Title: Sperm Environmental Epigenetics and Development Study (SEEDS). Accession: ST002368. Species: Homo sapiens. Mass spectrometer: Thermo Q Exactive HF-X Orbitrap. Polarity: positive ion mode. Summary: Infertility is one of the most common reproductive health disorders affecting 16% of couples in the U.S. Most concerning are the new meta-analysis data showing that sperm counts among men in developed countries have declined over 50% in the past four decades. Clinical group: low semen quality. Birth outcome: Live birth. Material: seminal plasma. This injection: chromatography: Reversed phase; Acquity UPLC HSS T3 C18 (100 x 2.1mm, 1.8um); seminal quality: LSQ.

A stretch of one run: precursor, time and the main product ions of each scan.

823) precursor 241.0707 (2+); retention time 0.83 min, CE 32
  mz:84.045; int:1.000
  mz:126.055; int:0.799
  mz:130.050; int:0.490
  mz:130.526; int:0.190
  mz:133.029; int:0.203
  mz:140.002; int:0.330
  mz:142.034; int:0.195
  mz:154.034; int:0.304
  mz:158.013; int:0.414
  mz:181.050; int:0.225
  mz:184.045; int:0.720
  mz:193.050; int:0.921
  mz:200.023; int:0.465
  mz:232.065; int:0.288

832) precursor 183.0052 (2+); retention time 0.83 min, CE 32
  mz:69.034; int:0.371
  mz:89.007; int:0.561
  mz:101.997; int:0.292
  mz:111.002; int:0.530
  mz:115.005; int:0.614
  mz:115.995; int:0.241
  mz:124.010; int:0.797
  mz:125.000; int:1.000
  mz:130.982; int:0.362
  mz:134.005; int:0.926
  mz:136.999; int:0.390
  mz:150.998; int:0.529
  mz:160.003; int:0.271
  mz:165.015; int:0.282

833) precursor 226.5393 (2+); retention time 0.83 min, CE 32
  mz:84.044; int:0.320
  mz:126.055; int:0.910
  mz:130.526; int:0.208
  mz:139.531; int:0.386
  mz:140.986; int:0.305
  mz:158.997; int:0.265
  mz:164.082; int:0.504
  mz:180.077; int:0.505
  mz:182.095; int:0.240
  mz:210.989; int:0.278
  mz:228.043; int:0.728
  mz:228.999; int:1.000
  mz:230.981; int:0.225
  mz:248.992; int:0.239

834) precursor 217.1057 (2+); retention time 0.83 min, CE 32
  mz:84.044; int:1.000
  mz:84.081; int:0.117
  mz:116.071; int:0.091
  mz:130.050; int:0.170
  mz:162.587; int:0.192
  mz:170.914; int:0.174
  mz:175.119; int:0.340
  mz:185.590; int:0.090
  mz:188.925; int:0.145
  mz:199.096; int:0.122
  mz:199.588; int:0.090
  mz:217.103; int:0.384
  mz:286.151; int:0.323
  mz:304.162; int:0.198

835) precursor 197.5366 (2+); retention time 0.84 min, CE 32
  mz:84.044; int:0.133
  mz:85.029; int:0.109
  mz:95.050; int:0.097
  mz:95.060; int:0.124
  mz:98.987; int:0.129
  mz:121.520; int:0.155
  mz:123.044; int:0.108
  mz:126.055; int:0.353
  mz:130.526; int:0.489
  mz:139.531; int:1.000
  mz:148.536; int:0.132
  mz:151.038; int:0.208
  mz:154.134; int:0.140
  mz:190.987; int:0.135

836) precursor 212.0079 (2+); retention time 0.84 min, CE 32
  mz:80.050; int:1.000
  mz:85.028; int:0.095
  mz:90.055; int:0.111
  mz:110.072; int:0.087
  mz:114.067; int:0.100
  mz:122.012; int:0.083
  mz:124.087; int:0.173
  mz:126.055; int:0.091
  mz:139.531; int:0.101
  mz:155.534; int:0.067
  mz:158.007; int:0.078
  mz:164.539; int:0.091
  mz:166.097; int:0.112
  mz:170.092; int:0.104

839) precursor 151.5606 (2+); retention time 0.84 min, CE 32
  mz:56.942; int:0.200
  mz:72.937; int:0.435
  mz:74.953; int:0.296
  mz:82.053; int:0.213
  mz:88.968; int:0.382
  mz:90.948; int:0.402
  mz:104.963; int:1.000
  mz:107.553; int:0.278
  mz:110.072; int:0.583
  mz:118.943; int:0.349
  mz:120.057; int:0.168
  mz:130.555; int:0.386
  mz:132.958; int:0.318
  mz:147.044; int:0.308

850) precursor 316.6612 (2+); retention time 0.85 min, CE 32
  mz:84.044; int:0.413
  mz:84.081; int:0.863
  mz:101.071; int:0.258
  mz:110.071; int:1.000
  mz:130.050; int:0.485
  mz:136.076; int:0.974
  mz:147.076; int:0.563
  mz:167.094; int:0.174
  mz:195.088; int:0.383
  mz:306.156; int:0.244
  mz:308.147; int:0.558
  mz:308.649; int:0.224
  mz:310.139; int:0.152
  mz:316.661; int:0.432

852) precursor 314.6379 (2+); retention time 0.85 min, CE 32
  mz:70.029; int:0.194
  mz:84.045; int:0.451
  mz:88.039; int:1.000
  mz:110.071; int:0.860
  mz:120.066; int:0.219
  mz:133.061; int:0.567
  mz:221.103; int:0.359
  mz:239.113; int:0.206
  mz:249.099; int:0.328
  mz:257.127; int:0.214
  mz:267.601; int:0.420
  mz:276.114; int:0.443
  mz:350.145; int:0.211
  mz:368.158; int:0.264

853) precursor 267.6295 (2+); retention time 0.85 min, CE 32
  mz:74.060; int:0.033
  mz:84.044; int:0.121
  mz:110.071; int:0.674
  mz:111.076; int:0.032
  mz:156.077; int:0.529
  mz:157.081; int:0.033
  mz:166.061; int:0.094
  mz:176.082; int:0.307
  mz:204.077; int:0.082
  mz:221.103; int:0.679
  mz:222.106; int:0.068
  mz:249.098; int:1.000
  mz:250.100; int:0.125
  mz:304.160; int:0.030

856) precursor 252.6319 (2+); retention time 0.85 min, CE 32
  mz:84.081; int:0.963
  mz:110.071; int:1.000
  mz:136.076; int:0.820
  mz:139.584; int:0.186
  mz:153.583; int:0.084
  mz:165.054; int:0.184
  mz:167.093; int:0.232
  mz:178.061; int:0.130
  mz:182.081; int:0.174
  mz:195.088; int:0.424
  mz:235.119; int:0.148
  mz:244.119; int:0.457
  mz:244.622; int:0.099
  mz:376.160; int:0.138

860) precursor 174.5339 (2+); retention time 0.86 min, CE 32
  mz:60.056; int:0.178
  mz:70.065; int:0.448
  mz:71.049; int:0.069
  mz:83.013; int:0.417
  mz:101.023; int:1.000
  mz:111.008; int:0.058
  mz:114.055; int:0.380
  mz:116.071; int:0.197
  mz:126.007; int:0.054
  mz:129.019; int:0.223
  mz:130.098; int:0.096
  mz:139.003; int:0.063
  mz:157.013; int:0.127
  mz:158.093; int:0.102

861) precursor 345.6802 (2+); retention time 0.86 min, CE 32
  mz:70.065; int:0.128
  mz:74.060; int:0.153
  mz:84.045; int:0.122
  mz:84.081; int:0.077
  mz:110.072; int:0.072
  mz:112.086; int:0.091
  mz:134.033; int:0.175
  mz:166.114; int:0.196
  mz:175.119; int:0.166
  mz:203.103; int:0.080
  mz:230.636; int:0.156
  mz:254.934; int:0.086
  mz:323.665; int:0.099
  mz:345.680; int:1.000

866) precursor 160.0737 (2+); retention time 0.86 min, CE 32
  mz:55.054; int:0.124
  mz:60.081; int:0.471
  mz:83.049; int:0.089
  mz:96.044; int:0.080
  mz:101.060; int:1.000
  mz:110.071; int:0.051
  mz:114.055; int:0.036
  mz:130.556; int:0.039
  mz:136.075; int:0.020
  mz:142.049; int:0.037
  mz:156.077; int:0.025

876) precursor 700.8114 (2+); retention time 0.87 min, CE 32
  mz:110.071; int:0.154
  mz:129.102; int:0.049
  mz:159.076; int:0.058
  mz:187.071; int:0.026
  mz:253.093; int:0.040
  mz:493.245; int:0.086
  mz:605.341; int:0.023
  mz:643.300; int:0.039
  mz:668.226; int:0.023
  mz:691.809; int:0.047
  mz:692.297; int:0.074
  mz:700.813; int:1.000
  mz:733.393; int:0.043
  mz:848.421; int:0.049

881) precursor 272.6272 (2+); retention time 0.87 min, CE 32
  mz:70.065; int:0.555
  mz:96.044; int:0.275
  mz:98.024; int:0.502
  mz:98.985; int:0.431
  mz:110.071; int:1.000
  mz:112.087; int:0.333
  mz:113.071; int:0.324
  mz:141.066; int:0.627
  mz:156.077; int:0.284
  mz:175.118; int:0.537
  mz:184.096; int:0.316
  mz:185.041; int:0.262
  mz:226.082; int:0.828
  mz:370.135; int:0.414

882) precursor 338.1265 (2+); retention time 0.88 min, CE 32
  mz:60.045; int:0.136
  mz:84.044; int:0.437
  mz:84.081; int:0.455
  mz:86.096; int:0.340
  mz:88.039; int:0.090
  mz:110.071; int:1.000
  mz:121.028; int:0.098
  mz:129.102; int:0.260
  mz:138.054; int:0.283
  mz:166.061; int:0.094
  mz:168.066; int:0.136
  mz:195.087; int:0.100
  mz:204.086; int:0.176
  mz:251.150; int:0.127

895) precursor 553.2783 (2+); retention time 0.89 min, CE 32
  mz:84.044; int:0.061
  mz:84.081; int:0.158
  mz:129.102; int:0.398
  mz:130.050; int:0.086
  mz:140.070; int:0.072
  mz:147.077; int:0.118
  mz:186.124; int:0.073
  mz:203.103; int:0.173
  mz:231.098; int:0.133
  mz:234.109; int:0.114
  mz:240.135; int:0.103
  mz:438.234; int:0.060
  mz:553.279; int:1.000
  mz:618.322; int:0.060

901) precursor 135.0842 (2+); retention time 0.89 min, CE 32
  mz:69.070; int:0.047
  mz:83.060; int:0.025
  mz:84.960; int:0.031
  mz:86.096; int:0.410
  mz:87.100; int:0.093
  mz:91.054; int:0.024
  mz:93.070; int:0.024
  mz:95.061; int:0.053
  mz:107.049; int:0.064
  mz:107.085; int:0.044
  mz:110.071; int:1.000
  mz:111.074; int:0.052
  mz:156.077; int:0.439
  mz:157.080; int:0.035

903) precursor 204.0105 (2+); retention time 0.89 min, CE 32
  mz:60.045; int:0.036
  mz:84.045; int:0.306
  mz:96.045; int:0.068
  mz:97.028; int:0.031
  mz:98.060; int:0.084
  mz:109.029; int:0.030
  mz:126.055; int:1.000
  mz:127.039; int:0.039
  mz:138.055; int:0.982
  mz:144.066; int:0.437
  mz:168.066; int:0.185
  mz:186.076; int:0.156

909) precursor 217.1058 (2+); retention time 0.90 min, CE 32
  mz:72.081; int:0.120
  mz:84.044; int:1.000
  mz:84.081; int:0.096
  mz:116.071; int:0.089
  mz:144.102; int:0.153
  mz:154.087; int:0.114
  mz:170.914; int:0.426
  mz:174.991; int:0.106
  mz:175.119; int:0.271
  mz:188.925; int:0.469
  mz:198.910; int:0.092
  mz:199.098; int:0.123
  mz:286.151; int:0.398
  mz:304.164; int:0.189

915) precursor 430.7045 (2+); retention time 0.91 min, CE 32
  mz:72.081; int:0.352
  mz:84.044; int:0.233
  mz:84.081; int:0.194
  mz:87.055; int:0.214
  mz:88.039; int:0.266
  mz:110.071; int:0.233
  mz:118.086; int:1.000
  mz:129.102; int:0.425
  mz:133.061; int:0.263
  mz:136.076; int:0.719
  mz:175.119; int:0.680
  mz:195.086; int:0.287
  mz:422.192; int:0.394
  mz:430.704; int:0.776

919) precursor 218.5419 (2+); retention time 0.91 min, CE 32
  mz:72.081; int:1.000
  mz:84.045; int:0.472
  mz:84.081; int:0.319
  mz:85.029; int:0.232
  mz:90.055; int:0.814
  mz:102.055; int:0.124
  mz:112.076; int:0.162
  mz:126.055; int:0.309
  mz:130.050; int:0.462
  mz:141.019; int:0.221
  mz:147.077; int:0.134
  mz:156.066; int:0.404
  mz:170.521; int:0.188
  mz:202.071; int:0.314

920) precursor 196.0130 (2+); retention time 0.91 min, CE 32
  mz:69.034; int:0.146
  mz:70.065; int:0.998
  mz:81.034; int:0.160
  mz:97.029; int:0.186
  mz:98.975; int:0.153
  mz:110.024; int:0.828
  mz:114.055; int:0.166
  mz:122.060; int:0.188
  mz:126.008; int:0.151
  mz:126.075; int:0.251
  mz:136.038; int:0.412
  mz:149.961; int:0.142
  mz:150.055; int:1.000
  mz:168.066; int:0.385

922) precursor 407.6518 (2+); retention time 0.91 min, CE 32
  mz:84.044; int:0.104
  mz:87.056; int:0.087
  mz:88.039; int:0.376
  mz:99.055; int:0.117
  mz:110.072; int:0.519
  mz:126.055; int:0.098
  mz:132.958; int:0.135
  mz:141.065; int:0.178
  mz:159.077; int:1.000
  mz:187.072; int:0.340
  mz:204.087; int:0.099
  mz:253.092; int:0.219
  mz:399.163; int:0.106
  mz:628.238; int:0.172

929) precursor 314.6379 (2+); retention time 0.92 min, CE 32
  mz:84.045; int:0.048
  mz:84.081; int:0.144
  mz:129.102; int:1.000
  mz:139.086; int:0.041
  mz:187.108; int:0.020
  mz:195.112; int:0.042
  mz:204.134; int:0.040
  mz:214.119; int:0.039
  mz:222.124; int:0.118
  mz:223.107; int:0.079
  mz:240.134; int:0.392

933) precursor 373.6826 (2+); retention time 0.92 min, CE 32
  mz:84.044; int:0.298
  mz:84.081; int:0.332
  mz:88.039; int:0.265
  mz:101.071; int:0.193
  mz:110.072; int:0.383
  mz:129.102; int:0.673
  mz:130.050; int:0.401
  mz:130.106; int:0.195
  mz:136.076; int:0.806
  mz:147.076; int:0.641
  mz:195.087; int:0.357
  mz:310.139; int:0.221
  mz:365.170; int:0.306
  mz:373.683; int:1.000

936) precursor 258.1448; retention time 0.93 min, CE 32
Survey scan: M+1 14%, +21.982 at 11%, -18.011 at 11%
  mz:84.044; int:0.145
  mz:84.081; int:1.000
  mz:104.107; int:0.712
  mz:112.076; int:0.137
  mz:125.000; int:0.093
  mz:129.102; int:0.375
  mz:130.051; int:0.088
  mz:130.086; int:0.099
  mz:147.077; int:0.086
  mz:170.081; int:0.173
  mz:184.061; int:0.177
  mz:187.108; int:0.172
  mz:240.136; int:0.059
  mz:241.119; int:0.382

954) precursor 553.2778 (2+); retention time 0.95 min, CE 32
  mz:84.081; int:0.147
  mz:129.102; int:0.363
  mz:130.050; int:0.087
  mz:140.070; int:0.054
  mz:147.077; int:0.114
  mz:186.124; int:0.069
  mz:203.103; int:0.168
  mz:231.098; int:0.129
  mz:234.109; int:0.110
  mz:240.135; int:0.093
  mz:419.225; int:0.062
  mz:438.232; int:0.054
  mz:553.279; int:1.000
  mz:618.324; int:0.055

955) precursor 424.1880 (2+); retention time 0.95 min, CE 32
  mz:84.045; int:0.152
  mz:84.081; int:0.282
  mz:110.071; int:0.616
  mz:129.102; int:0.289
  mz:148.061; int:0.081
  mz:167.093; int:0.102
  mz:195.088; int:0.176
  mz:276.155; int:0.087
  mz:304.152; int:0.085
  mz:350.661; int:0.234
  mz:351.160; int:0.084
  mz:378.141; int:0.134
  mz:415.183; int:0.104
  mz:424.189; int:1.000

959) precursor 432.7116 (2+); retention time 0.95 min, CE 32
  mz:60.045; int:0.078
  mz:70.065; int:0.094
  mz:74.060; int:0.052
  mz:84.045; int:0.070
  mz:102.055; int:0.069
  mz:116.071; int:0.055
  mz:129.067; int:0.056
  mz:129.102; int:0.056
  mz:147.077; int:0.066
  mz:158.093; int:0.050
  mz:166.113; int:0.050
  mz:175.119; int:0.186
  mz:304.161; int:0.053
  mz:432.712; int:1.000

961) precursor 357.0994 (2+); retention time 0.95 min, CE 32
  mz:110.072; int:0.502
  mz:114.067; int:0.824
  mz:138.055; int:0.365
  mz:170.997; int:0.386
  mz:211.550; int:0.422
  mz:228.956; int:0.721
  mz:246.965; int:0.750
  mz:261.028; int:1.000
  mz:279.041; int:0.503
  mz:284.981; int:0.413
  mz:292.104; int:0.530
  mz:348.098; int:0.581
  mz:357.101; int:0.833
  mz:362.077; int:0.737

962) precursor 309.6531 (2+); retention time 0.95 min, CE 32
  mz:70.029; int:0.273
  mz:84.081; int:0.375
  mz:87.055; int:0.250
  mz:88.039; int:0.576
  mz:110.072; int:0.649
  mz:129.103; int:0.278
  mz:136.076; int:1.000
  mz:165.055; int:0.273
  mz:182.081; int:0.355
  mz:195.088; int:0.404
  mz:257.624; int:0.268
  mz:301.139; int:0.398
  mz:309.653; int:0.811
  mz:376.161; int:0.241

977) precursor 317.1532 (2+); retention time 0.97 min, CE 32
  mz:84.081; int:0.105
  mz:91.054; int:0.073
  mz:102.055; int:0.088
  mz:110.071; int:0.160
  mz:119.049; int:0.105
  mz:129.102; int:0.106
  mz:136.076; int:1.000
  mz:167.093; int:0.082
  mz:178.061; int:0.079
  mz:195.088; int:0.200
  mz:276.156; int:0.114
  mz:308.641; int:0.083
  mz:317.154; int:0.450
  mz:470.237; int:0.111

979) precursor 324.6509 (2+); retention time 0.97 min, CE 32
  mz:72.081; int:0.114
  mz:84.045; int:0.049
  mz:87.056; int:0.037
  mz:97.029; int:0.197
  mz:110.072; int:0.103
  mz:112.051; int:0.570
  mz:113.054; int:0.027
  mz:129.103; int:0.054
  mz:174.039; int:1.000
  mz:175.119; int:0.040
  mz:221.103; int:0.061
  mz:249.100; int:0.061
  mz:293.134; int:0.035
  mz:304.159; int:0.047

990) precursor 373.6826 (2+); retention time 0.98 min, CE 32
  mz:84.045; int:0.245
  mz:84.081; int:0.319
  mz:88.040; int:0.212
  mz:110.072; int:0.488
  mz:129.102; int:1.000
  mz:130.050; int:0.315
  mz:130.106; int:0.368
  mz:136.076; int:0.628
  mz:147.077; int:0.481
  mz:152.057; int:0.396
  mz:195.087; int:0.303
  mz:241.137; int:0.376
  mz:365.168; int:0.290
  mz:373.683; int:0.694

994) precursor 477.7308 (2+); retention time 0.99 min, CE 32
  mz:110.072; int:1.000
  mz:129.103; int:0.079
  mz:167.093; int:0.060
  mz:195.087; int:0.136
  mz:305.138; int:0.044
  mz:319.140; int:0.078
  mz:373.195; int:0.072
  mz:387.194; int:0.161
  mz:387.694; int:0.053
  mz:396.201; int:0.112
  mz:468.727; int:0.056
  mz:469.221; int:0.053
  mz:477.732; int:0.865
  mz:636.318; int:0.050

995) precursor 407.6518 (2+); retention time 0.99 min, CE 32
  mz:60.081; int:0.032
  mz:85.029; int:0.135
  mz:145.050; int:0.073
  mz:204.123; int:1.000
  mz:205.127; int:0.069

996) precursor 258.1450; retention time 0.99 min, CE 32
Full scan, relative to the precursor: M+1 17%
  mz:84.044; int:0.332
  mz:84.081; int:0.983
  mz:104.107; int:1.000
  mz:112.076; int:0.142
  mz:125.000; int:0.138
  mz:129.102; int:0.708
  mz:130.051; int:0.129
  mz:130.086; int:0.200
  mz:147.113; int:0.107
  mz:170.082; int:0.142
  mz:184.062; int:0.160
  mz:187.108; int:0.147
  mz:240.135; int:0.129
  mz:241.121; int:0.336

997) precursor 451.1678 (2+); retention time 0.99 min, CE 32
  mz:70.029; int:0.122
  mz:84.044; int:0.199
  mz:84.081; int:0.261
  mz:88.039; int:0.425
  mz:106.050; int:0.262
  mz:110.071; int:0.717
  mz:129.102; int:0.186
  mz:136.077; int:0.133
  mz:141.067; int:0.165
  mz:156.077; int:0.188
  mz:159.077; int:1.000
  mz:187.071; int:0.347
  mz:253.092; int:0.251
  mz:715.260; int:0.108

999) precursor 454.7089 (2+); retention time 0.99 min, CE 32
  mz:84.044; int:0.232
  mz:110.072; int:0.791
  mz:129.102; int:0.315
  mz:130.050; int:0.301
  mz:136.076; int:1.000
  mz:147.076; int:0.740
  mz:167.033; int:0.283
  mz:226.105; int:0.262
  mz:274.092; int:0.338
  mz:310.143; int:0.225
  mz:427.693; int:0.239
  mz:436.695; int:0.384
  mz:445.700; int:0.671
  mz:446.201; int:0.227

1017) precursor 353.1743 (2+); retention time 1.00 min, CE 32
  mz:56.050; int:0.186
  mz:74.060; int:0.965
  mz:84.044; int:0.616
  mz:84.081; int:0.307
  mz:102.055; int:0.214
  mz:129.102; int:1.000
  mz:130.050; int:0.196
  mz:140.071; int:0.298
  mz:147.077; int:0.241
  mz:168.067; int:0.184
  mz:203.103; int:0.897
  mz:231.098; int:0.374
  mz:240.135; int:0.341
  mz:475.252; int:0.615

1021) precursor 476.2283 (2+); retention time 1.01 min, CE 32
  mz:70.065; int:0.060
  mz:84.044; int:0.026
  mz:102.055; int:0.066
  mz:112.087; int:0.047
  mz:129.066; int:0.053
  mz:147.077; int:0.084
  mz:157.061; int:0.027
  mz:166.114; int:0.036
  mz:175.072; int:0.045
  mz:175.119; int:0.104
  mz:331.220; int:0.028
  mz:467.224; int:0.036
  mz:467.721; int:0.021
  mz:476.229; int:1.000

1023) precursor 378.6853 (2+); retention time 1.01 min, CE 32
  mz:74.060; int:0.184
  mz:84.044; int:0.153
  mz:101.071; int:0.091
  mz:102.055; int:0.107
  mz:130.050; int:0.091
  mz:140.071; int:0.280
  mz:148.061; int:0.202
  mz:168.066; int:0.187
  mz:185.092; int:0.141
  mz:203.103; int:1.000
  mz:231.098; int:0.999
  mz:232.100; int:0.089
  mz:241.082; int:0.086
  mz:259.093; int:0.177

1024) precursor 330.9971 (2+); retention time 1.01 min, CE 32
  mz:56.965; int:0.166
  mz:70.065; int:0.080
  mz:84.044; int:0.119
  mz:84.081; int:0.197
  mz:110.072; int:0.085
  mz:112.991; int:0.078
  mz:122.976; int:0.376
  mz:140.986; int:0.733
  mz:158.997; int:0.812
  mz:177.007; int:0.436
  mz:184.975; int:0.164
  mz:199.022; int:0.114
  mz:202.987; int:1.000
  mz:220.997; int:0.624

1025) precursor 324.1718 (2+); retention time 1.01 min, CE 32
  mz:72.081; int:0.310
  mz:84.044; int:0.057
  mz:84.081; int:0.099
  mz:97.029; int:0.143
  mz:110.072; int:0.286
  mz:112.051; int:1.000
  mz:129.103; int:0.157
  mz:156.077; int:0.085
  mz:201.123; int:0.069
  mz:217.995; int:0.068
  mz:218.065; int:0.074
  mz:221.103; int:0.080
  mz:249.097; int:0.083
  mz:419.222; int:0.086

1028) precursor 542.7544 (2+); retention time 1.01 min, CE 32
  mz:84.045; int:0.413
  mz:84.081; int:0.469
  mz:101.071; int:0.151
  mz:110.072; int:0.714
  mz:129.102; int:1.000
  mz:212.104; int:0.113
  mz:218.149; int:0.149
  mz:241.084; int:0.145
  mz:489.739; int:0.161
  mz:525.245; int:0.143
  mz:533.751; int:0.664
  mz:534.242; int:0.920
  mz:534.739; int:0.337
  mz:542.757; int:0.686

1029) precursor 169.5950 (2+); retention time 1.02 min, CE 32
  mz:84.044; int:0.038
  mz:96.068; int:0.023
  mz:97.076; int:0.164
  mz:123.055; int:1.000
  mz:124.058; int:0.066
  mz:125.071; int:0.379
  mz:126.075; int:0.026
  mz:127.057; int:0.022
  mz:139.059; int:0.076
  mz:152.072; int:0.021

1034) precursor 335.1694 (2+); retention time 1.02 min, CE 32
  mz:84.044; int:0.495
  mz:84.080; int:0.513
  mz:102.055; int:0.317
  mz:110.072; int:1.000
  mz:114.055; int:0.194
  mz:129.103; int:0.420
  mz:131.118; int:0.175
  mz:136.039; int:0.154
  mz:148.061; int:0.193
  mz:159.077; int:0.233
  mz:167.093; int:0.153
  mz:195.086; int:0.232
  mz:330.143; int:0.264
  mz:359.665; int:0.178

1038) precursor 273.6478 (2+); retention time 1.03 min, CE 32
  mz:72.081; int:0.270
  mz:83.060; int:0.030
  mz:84.045; int:0.020
  mz:84.081; int:0.082
  mz:129.102; int:1.000
  mz:130.106; int:0.055
  mz:157.097; int:0.092
  mz:222.125; int:0.035
  mz:239.151; int:0.126
  mz:240.134; int:0.134
  mz:262.141; int:0.028
  mz:372.188; int:0.099
  mz:373.174; int:0.133
  mz:390.198; int:0.055

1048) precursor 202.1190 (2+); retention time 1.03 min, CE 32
  mz:72.081; int:0.362
  mz:84.044; int:0.860
  mz:122.975; int:0.237
  mz:138.091; int:0.437
  mz:140.071; int:0.380
  mz:140.986; int:0.373
  mz:156.103; int:0.704
  mz:158.997; int:0.352
  mz:173.974; int:0.523
  mz:175.119; int:1.000
  mz:177.007; int:0.348
  mz:183.113; int:0.566
  mz:184.096; int:0.305
  mz:274.187; int:0.459

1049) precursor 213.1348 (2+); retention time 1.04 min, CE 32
  mz:70.065; int:0.082
  mz:84.045; int:0.206
  mz:84.081; int:0.084
  mz:102.055; int:0.203
  mz:110.071; int:0.597
  mz:125.071; int:0.156
  mz:156.077; int:0.256
  mz:158.976; int:0.151
  mz:171.077; int:0.370
  mz:184.961; int:0.131
  mz:184.997; int:0.096
  mz:195.087; int:0.125
  mz:196.060; int:1.000
  mz:202.975; int:0.145

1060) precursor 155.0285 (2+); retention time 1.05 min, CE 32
  mz:55.018; int:0.298
  mz:74.002; int:0.232
  mz:83.007; int:1.000
  mz:92.013; int:0.505
  mz:96.015; int:0.177
  mz:100.991; int:0.397
  mz:110.013; int:0.443
  mz:110.975; int:0.300
  mz:119.018; int:0.572
  mz:128.986; int:0.562
  mz:146.997; int:0.605
  mz:165.007; int:0.590
  mz:201.007; int:0.539
  mz:219.018; int:0.217

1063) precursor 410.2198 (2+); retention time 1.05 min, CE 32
  mz:84.081; int:0.893
  mz:101.107; int:0.039
  mz:129.102; int:0.287
  mz:187.108; int:0.062
  mz:216.098; int:0.049
  mz:226.120; int:0.046
  mz:227.103; int:0.047
  mz:390.210; int:0.041
  mz:401.706; int:0.192
  mz:402.208; int:0.056
  mz:410.220; int:1.000
  mz:477.238; int:0.107
  mz:576.309; int:0.155
  mz:691.340; int:0.180

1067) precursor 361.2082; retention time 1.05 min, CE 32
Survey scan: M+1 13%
  mz:74.060; int:0.099
  mz:84.045; int:0.098
  mz:84.081; int:1.000
  mz:101.107; int:0.119
  mz:110.072; int:0.059
  mz:129.102; int:0.660
  mz:204.106; int:0.055
  mz:226.120; int:0.091
  mz:232.101; int:0.060
  mz:244.129; int:0.119
  mz:262.139; int:0.107
  mz:300.093; int:0.103
  mz:344.185; int:0.070
  mz:361.212; int:0.667

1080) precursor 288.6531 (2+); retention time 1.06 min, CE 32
  mz:60.045; int:0.289
  mz:72.081; int:0.157
  mz:84.044; int:0.900
  mz:84.081; int:0.934
  mz:101.071; int:0.153
  mz:102.055; int:0.228
  mz:129.102; int:0.312
  mz:130.050; int:1.000
  mz:147.077; int:0.261
  mz:199.071; int:0.280
  mz:226.120; int:0.164
  mz:244.128; int:0.199
  mz:343.196; int:0.257
  mz:412.221; int:0.199

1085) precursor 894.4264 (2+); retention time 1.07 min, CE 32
  mz:129.102; int:0.058
  mz:187.144; int:0.063
  mz:195.087; int:0.047
  mz:225.098; int:0.042
  mz:261.156; int:0.029
  mz:352.199; int:0.071
  mz:712.372; int:0.028
  mz:787.361; int:0.051
  mz:787.857; int:0.033
  mz:885.409; int:0.066
  mz:885.906; int:0.078
  mz:886.404; int:0.033
  mz:894.414; int:1.000
  mz:1436.619; int:0.027

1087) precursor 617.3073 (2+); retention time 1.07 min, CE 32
  mz:101.071; int:0.075
  mz:102.055; int:0.124
  mz:129.102; int:0.561
  mz:130.050; int:0.131
  mz:140.070; int:0.134
  mz:147.077; int:0.146
  mz:184.108; int:0.086
  mz:186.124; int:0.116
  mz:234.109; int:0.168
  mz:599.791; int:0.074
  mz:608.306; int:0.463
  mz:608.796; int:0.772
  mz:609.291; int:0.282
  mz:617.308; int:1.000

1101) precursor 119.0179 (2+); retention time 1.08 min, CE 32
  mz:56.050; int:0.146
  mz:56.943; int:0.171
  mz:72.081; int:0.311
  mz:72.937; int:0.142
  mz:73.084; int:1.000
  mz:74.060; int:0.313
  mz:74.953; int:0.128
  mz:83.007; int:0.319
  mz:92.013; int:0.131
  mz:100.991; int:0.120
  mz:101.116; int:0.165
  mz:110.976; int:0.342
  mz:128.986; int:0.276
  mz:146.997; int:0.127

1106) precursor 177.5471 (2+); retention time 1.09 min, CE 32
  mz:72.937; int:0.061
  mz:73.029; int:0.065
  mz:86.990; int:0.048
  mz:89.940; int:0.128
  mz:90.948; int:0.093
  mz:107.951; int:0.075
  mz:113.008; int:0.091
  mz:115.956; int:0.057
  mz:116.964; int:0.085
  mz:131.019; int:0.203
  mz:133.966; int:0.132
  mz:136.062; int:1.000
  mz:151.977; int:0.180
  mz:159.015; int:0.097
